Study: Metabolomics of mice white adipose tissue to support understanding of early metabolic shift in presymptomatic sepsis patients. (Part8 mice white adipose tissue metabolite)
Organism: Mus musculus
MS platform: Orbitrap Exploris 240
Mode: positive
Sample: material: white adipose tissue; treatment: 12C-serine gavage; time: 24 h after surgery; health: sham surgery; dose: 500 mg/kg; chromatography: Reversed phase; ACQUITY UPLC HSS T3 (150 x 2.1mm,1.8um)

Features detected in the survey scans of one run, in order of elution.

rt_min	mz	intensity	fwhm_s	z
12.62	447.282	5.8e4	5	-
12.63	564.359	7.9e4	60	-
12.63	546.488	7.9e4	24	-
12.63	233.175	6.1e4	24	-
12.63	133.960	5.8e4	8	-
12.63	135.102	5.4e4	14	-
12.64	595.371	7.9e4	5	-
12.64	330.008	5.3e4	5	-
12.65	244.227	8.2e4	16	-
12.65	73.969	7.2e4	10	-
12.65	119.086	6.8e4	10	-
12.65	141.001	6.0e4	7	-
12.65	150.112	5.9e4	16	-
12.65	187.133	5.7e4	7	-
12.65	130.123	5.6e4	7	-
12.66	143.107	7.7e4	36	-
12.66	415.211	7.0e4	14	-
12.66	287.269	6.7e4	19	-
12.66	180.102	5.3e4	5	-
12.67	672.525	2.3e5	12	1
12.67	335.279	5.7e4	7	-
12.67	229.143	5.6e4	9	-
12.68	207.174	5.7e4	7	-
12.70	628.499	3.4e5	12	1
12.70	207.159	6.6e4	18	-
12.70	114.066	5.9e4	3	-
12.70	88.039	5.8e4	7	-
12.70	591.496	5.7e4	9	-
12.70	135.969	5.5e4	9	-
12.71	565.855	6.8e4	9	-
12.72	446.802	7.5e4	25	-
12.72	129.048	7.2e4	24	-
12.72	513.416	6.3e4	9	-
12.72	237.221	5.5e4	8	-
12.73	215.126	7.0e4	16	-
12.73	125.107	6.6e4	9	-
12.73	158.962	6.6e4	8	-
12.74	422.311	6.1e4	6	-
12.74	522.753	5.9e4	9	-
12.74	684.203	5.9e4	5	-
12.74	514.790	5.9e4	13	-
12.74	246.178	5.8e4	7	-
12.74	148.973	5.7e4	14	-
12.75	114.055	6.4e4	17	-
12.75	278.246	6.1e4	11	-
12.75	617.386	6.1e4	5	-
12.76	98.079	8.9e4	82	-
12.76	469.329	7.5e4	11	-
12.76	184.144	5.6e4	10	-
12.77	584.473	3.9e5	12	1
12.77	230.890	7.3e4	10	-
12.77	127.075	7.3e4	30	-
12.77	343.296	5.6e4	7	-
12.78	631.393	7.4e4	24	-
12.79	632.277	6.8e4	7	-
12.79	431.778	6.5e4	10	-
12.79	187.096	5.8e4	13	-
12.80	285.221	1.5e5	5	-
12.80	75.100	5.6e4	5	-
12.80	448.350	5.4e4	7	-
12.82	540.447	4.1e5	14	1
12.82	467.301	8.8e4	7	-
12.82	103.075	6.8e4	6	-
12.82	267.268	6.7e4	7	-
12.82	625.588	6.7e4	12	-
12.82	67.054	6.6e4	16	-
12.82	148.097	6.5e4	21	-
12.82	326.147	6.4e4	8	-
12.82	237.221	6.3e4	9	-
12.82	268.227	6.0e4	10	-
12.83	113.096	8.1e4	123	-
12.83	172.170	6.8e4	38	-
12.83	309.227	5.8e4	4	-
12.84	361.222	7.0e4	17	-
12.84	153.127	6.7e4	10	-
12.84	207.159	6.5e4	9	-
12.84	277.201	5.8e4	4	-
12.84	628.381	5.6e4	9	-
12.85	521.828	7.8e4	26	-
12.86	494.173	9.7e4	4	-
12.86	481.890	8.5e4	9	-
12.86	380.337	7.2e4	33	-
12.86	197.117	6.4e4	16	-
12.86	670.233	5.7e4	10	-
12.87	496.421	4.3e5	13	1
12.87	445.120	1.4e5	5	-
12.87	131.070	8.7e4	97	-
12.87	199.133	7.3e4	72	-
12.87	337.932	6.5e4	13	-
12.87	245.051	6.2e4	27	-
12.87	653.407	5.6e4	9	-
12.87	142.086	5.5e4	5	-
12.87	282.204	5.4e4	4	-
12.88	517.778	9.0e4	77	-
12.88	70.073	7.4e4	36	-
12.88	253.946	7.1e4	22	-
12.88	365.303	6.5e4	18	-
12.88	154.123	6.2e4	8	-
12.88	518.812	5.6e4	12	-
12.89	716.553	7.7e4	4	-
